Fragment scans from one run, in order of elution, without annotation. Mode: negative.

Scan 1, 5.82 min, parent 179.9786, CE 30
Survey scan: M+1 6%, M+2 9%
(180.023, 100)

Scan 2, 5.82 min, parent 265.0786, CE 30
(96.960, 100)
(147.057, 13)

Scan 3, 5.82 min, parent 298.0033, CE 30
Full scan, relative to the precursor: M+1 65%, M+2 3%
(114.020, 100)

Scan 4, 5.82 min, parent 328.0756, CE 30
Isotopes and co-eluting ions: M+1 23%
(317.055, 100)
(61.988, 27)
(149.070, 25)
(317.042, 15)
(166.078, 4)

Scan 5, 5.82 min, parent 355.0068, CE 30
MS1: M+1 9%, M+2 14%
(122.979, 100)
(182.998, 17)

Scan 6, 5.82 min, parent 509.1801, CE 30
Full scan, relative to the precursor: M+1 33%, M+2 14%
(265.151, 100)
(509.172, 83)
(149.074, 60)
(243.103, 57)

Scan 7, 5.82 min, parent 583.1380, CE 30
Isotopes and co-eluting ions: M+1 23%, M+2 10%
(317.046, 100)
(583.131, 54)
(317.065, 13)

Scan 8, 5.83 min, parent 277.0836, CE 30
(240.916, 100)

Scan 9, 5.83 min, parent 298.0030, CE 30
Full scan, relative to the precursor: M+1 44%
(70.031, 100)
(41.112, 77)

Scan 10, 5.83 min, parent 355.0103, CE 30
(220.946, 100)
(122.976, 56)
(61.989, 26)

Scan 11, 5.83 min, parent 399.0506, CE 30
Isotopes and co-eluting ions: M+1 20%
(317.051, 100)
(241.076, 23)
(220.955, 15)
(174.960, 11)
(131.020, 9)
(321.021, 7)
(122.978, 7)
(246.979, 6)
(197.078, 6)
(139.031, 5)

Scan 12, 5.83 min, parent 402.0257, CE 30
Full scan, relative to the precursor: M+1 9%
(317.054, 100)
(158.046, 28)
(242.059, 23)
(243.091, 9)
(149.070, 4)

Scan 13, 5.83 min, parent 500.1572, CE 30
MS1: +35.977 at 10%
(158.046, 100)

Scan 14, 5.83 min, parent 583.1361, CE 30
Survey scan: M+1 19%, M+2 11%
(317.048, 100)
(583.141, 8)
(317.071, 4)

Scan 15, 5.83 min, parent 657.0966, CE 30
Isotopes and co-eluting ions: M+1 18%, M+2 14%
(317.050, 100)
(657.089, 58)

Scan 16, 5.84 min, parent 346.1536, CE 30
(128.039, 100)
(158.046, 49)
(130.085, 34)
(141.069, 12)
(104.032, 10)

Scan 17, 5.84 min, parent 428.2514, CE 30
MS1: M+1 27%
(145.098, 100)
(428.251, 65)
(144.112, 28)

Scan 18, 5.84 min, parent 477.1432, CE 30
(135.030, 100)
(317.056, 42)
(270.954, 29)
(414.928, 24)

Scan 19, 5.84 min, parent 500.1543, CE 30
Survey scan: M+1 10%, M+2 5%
(158.043, 100)
(482.269, 11)

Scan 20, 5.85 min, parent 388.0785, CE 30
(228.045, 100)
(200.050, 29)
(113.033, 11)
(191.064, 6)
(61.988, 4)

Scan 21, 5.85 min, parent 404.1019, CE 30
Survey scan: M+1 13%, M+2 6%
(61.989, 100)

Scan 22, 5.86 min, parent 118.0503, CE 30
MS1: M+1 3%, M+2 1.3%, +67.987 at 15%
(100.928, 100)

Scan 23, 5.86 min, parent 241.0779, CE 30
(59.015, 100)
(230.926, 94)
(179.040, 33)
(114.972, 27)
(114.980, 27)
(99.949, 25)

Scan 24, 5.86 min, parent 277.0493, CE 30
(128.038, 100)
(148.045, 72)
(158.956, 19)
(46.997, 15)

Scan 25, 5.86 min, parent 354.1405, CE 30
(59.017, 100)

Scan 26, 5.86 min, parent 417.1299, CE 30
(334.892, 100)
(310.863, 80)
(294.903, 73)
(398.903, 47)
(61.990, 24)
(59.015, 20)
(188.950, 20)
(228.933, 18)
(188.937, 13)
(243.108, 7)
(228.919, 7)
(149.068, 6)

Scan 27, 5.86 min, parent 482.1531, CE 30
(158.047, 100)
(318.068, 18)
(61.988, 4)

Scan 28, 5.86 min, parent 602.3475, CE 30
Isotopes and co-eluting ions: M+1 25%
(602.347, 100)
(572.327, 13)
(572.345, 3)
(584.342, 1)

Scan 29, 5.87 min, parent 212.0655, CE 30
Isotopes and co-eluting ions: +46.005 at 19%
(111.020, 100)
(151.053, 80)
(42.000, 50)
(95.033, 31)
(124.042, 12)
(130.053, 9)

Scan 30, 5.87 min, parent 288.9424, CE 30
(206.938, 100)
(166.943, 86)
(182.921, 56)
(100.973, 49)
(188.937, 41)
(204.913, 26)
(244.892, 19)
(141.036, 18)
(138.937, 18)
(244.909, 14)
(221.908, 13)
(59.015, 12)
(245.063, 5)

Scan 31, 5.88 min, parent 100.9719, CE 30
(60.993, 100)
(56.996, 39)
(61.005, 13)

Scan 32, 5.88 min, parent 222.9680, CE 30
(59.014, 100)

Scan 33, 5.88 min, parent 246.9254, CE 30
(59.014, 100)
(166.944, 6)
(100.974, 3)

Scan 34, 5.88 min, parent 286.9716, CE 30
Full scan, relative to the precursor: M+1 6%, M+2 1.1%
(59.014, 100)
(141.020, 28)
(99.007, 19)
(173.072, 16)
(163.084, 16)
(191.078, 9)
(82.976, 9)

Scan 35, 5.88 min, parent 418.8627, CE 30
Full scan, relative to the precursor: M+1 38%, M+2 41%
(294.901, 100)
(378.875, 13)
(188.934, 7)
(378.853, 3)
(334.879, 3)

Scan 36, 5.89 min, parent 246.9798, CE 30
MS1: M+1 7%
(59.014, 100)
(141.016, 6)

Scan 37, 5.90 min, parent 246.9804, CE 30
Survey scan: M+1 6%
(59.015, 100)
(141.018, 4)

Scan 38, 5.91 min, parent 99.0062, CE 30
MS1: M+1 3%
(59.015, 100)

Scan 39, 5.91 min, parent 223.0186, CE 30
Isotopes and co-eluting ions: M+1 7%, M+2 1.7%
(59.015, 100)

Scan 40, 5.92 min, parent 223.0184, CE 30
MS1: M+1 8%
(59.015, 100)

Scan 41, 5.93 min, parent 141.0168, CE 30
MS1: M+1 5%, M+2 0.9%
(59.016, 100)

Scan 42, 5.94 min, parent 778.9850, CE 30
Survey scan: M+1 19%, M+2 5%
(532.979, 100)
(614.983, 46)
(410.979, 39)
(450.977, 30)
(492.991, 20)
(328.983, 13)
(598.948, 8)
(696.955, 8)
(368.969, 7)
(574.994, 5)
(141.018, 5)

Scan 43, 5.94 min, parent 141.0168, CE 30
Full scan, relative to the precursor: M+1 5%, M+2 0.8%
(59.015, 100)

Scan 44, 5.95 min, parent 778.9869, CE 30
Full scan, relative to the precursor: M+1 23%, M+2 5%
(532.977, 100)
(410.982, 69)
(614.982, 65)
(450.978, 40)
(492.987, 22)
(574.981, 16)
(696.991, 16)
(368.974, 13)
(328.974, 8)
(598.957, 7)
(141.014, 3)

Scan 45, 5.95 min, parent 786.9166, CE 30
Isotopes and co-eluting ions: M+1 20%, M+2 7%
(622.915, 100)
(540.906, 65)
(704.914, 48)
(141.015, 17)
(458.906, 10)
(704.870, 4)
(376.911, 4)

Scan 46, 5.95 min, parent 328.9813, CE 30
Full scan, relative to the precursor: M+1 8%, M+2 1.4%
(141.017, 100)
(59.015, 55)
(164.978, 6)
(246.980, 5)

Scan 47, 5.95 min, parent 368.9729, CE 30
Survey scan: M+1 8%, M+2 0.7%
(204.968, 100)
(59.014, 22)
(141.015, 13)
(246.980, 7)
(186.959, 5)

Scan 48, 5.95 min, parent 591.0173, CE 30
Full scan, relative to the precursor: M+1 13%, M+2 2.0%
(141.016, 100)
(223.021, 36)
(305.019, 20)
(263.012, 19)
(345.013, 16)
(328.985, 8)
(387.025, 4)
(246.981, 3)

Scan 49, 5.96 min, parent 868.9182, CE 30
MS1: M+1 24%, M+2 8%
(704.911, 100)
(786.922, 54)
(622.913, 33)
(141.015, 23)
(540.917, 15)
(458.894, 5)
(59.013, 4)
(786.867, 4)

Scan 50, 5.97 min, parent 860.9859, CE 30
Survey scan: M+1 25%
(696.986, 100)
(614.990, 94)
(532.982, 68)
(410.982, 30)
(574.994, 26)
(656.991, 20)
(492.985, 18)
(778.978, 17)
(450.972, 14)
(328.983, 13)
(779.010, 6)
(141.019, 5)

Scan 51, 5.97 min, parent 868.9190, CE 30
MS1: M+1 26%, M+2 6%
(704.917, 100)
(786.912, 70)
(622.913, 20)
(141.014, 20)
(540.906, 15)
(622.897, 11)

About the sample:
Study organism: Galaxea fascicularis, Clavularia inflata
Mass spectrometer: ABI Sciex 6600 TripleTOF
Time: 72 h
Method: HILIC, negative mode
Material: whole coral holobiont
Treatment: control (27 °C)
Run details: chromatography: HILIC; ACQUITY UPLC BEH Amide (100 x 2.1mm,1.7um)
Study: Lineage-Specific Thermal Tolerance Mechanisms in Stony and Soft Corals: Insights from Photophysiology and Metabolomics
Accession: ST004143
